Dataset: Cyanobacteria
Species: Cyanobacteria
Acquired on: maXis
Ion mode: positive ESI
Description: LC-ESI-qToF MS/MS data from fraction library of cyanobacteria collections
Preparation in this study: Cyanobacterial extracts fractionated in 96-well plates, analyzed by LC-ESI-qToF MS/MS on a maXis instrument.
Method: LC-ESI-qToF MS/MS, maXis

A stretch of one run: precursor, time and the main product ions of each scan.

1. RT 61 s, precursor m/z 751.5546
less abundant (8 to 33%): 158.963 / 185.047 / 226.947 / 321.240 / 339.253 / 496.296 / 709.387 / 749.511
abundant (over 33%): 495.294 / 497.310

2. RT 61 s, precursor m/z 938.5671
less abundant (8 to 33%): 525.212 / 555.186 / 556.191 / 603.232 / 604.230 / 660.237 / 663.237 / 868.522
abundant (over 33%): 601.229 / 602.230

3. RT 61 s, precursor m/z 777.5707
less abundant (8 to 33%): 158.960 / 226.947 / 339.287 / 439.155 / 509.302 / 510.313 / 764.757
abundant (over 33%): 495.290 / 497.301 / 523.320

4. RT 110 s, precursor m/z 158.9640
less abundant (8 to 33%): 97.956 / 100.991 / 109.995 / 115.966 / 137.999 / 146.005
abundant (over 33%): 97.994 / 107.000 / 116.004 / 136.999

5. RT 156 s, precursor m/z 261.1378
abundant (over 33%): 113.990 / 150.147 / 150.950 / 162.970 / 184.028 / 184.963 / 215.118 / 223.995 / 259.116 / 259.160

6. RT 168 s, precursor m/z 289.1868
low abundance (up to 8%): 101.019 / 136.046
less abundant (8 to 33%): 145.101 / 181.063 / 210.116 / 229.161 / 271.169 / 273.214 / 283.102
abundant (over 33%): 209.114

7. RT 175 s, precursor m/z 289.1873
less abundant (8 to 33%): 187.108 / 211.065
abundant (over 33%): 131.081 / 169.099 / 171.114 / 209.113 / 229.156 / 233.116 / 234.119 / 271.167

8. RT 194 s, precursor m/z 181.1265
less abundant (8 to 33%): 121.100 / 134.055 / 139.076 / 141.959 / 145.101 / 151.129 / 162.972
abundant (over 33%): 101.003 / 135.116 / 163.109

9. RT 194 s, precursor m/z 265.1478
abundant (over 33%): 144.091 / 165.127 / 169.105 / 175.146 / 187.060 / 187.103 / 188.052 / 197.009 / 215.067 / 227.059

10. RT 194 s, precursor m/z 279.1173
low abundance (up to 8%): 147.083 / 158.997 / 188.055 / 191.079
less abundant (8 to 33%): 172.912 / 204.106 / 238.093 / 240.982 / 261.153
abundant (over 33%): 203.103

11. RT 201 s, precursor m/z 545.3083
less abundant (8 to 33%): 527.271
abundant (over 33%): 185.043 / 201.035 / 331.102 / 333.101 / 406.142 / 415.154 / 431.183 / 443.190 / 543.274

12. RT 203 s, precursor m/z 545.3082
less abundant (8 to 33%): 185.041 / 275.067 / 332.107 / 359.134 / 415.162 / 444.191 / 528.279 / 543.272
abundant (over 33%): 331.100 / 443.190
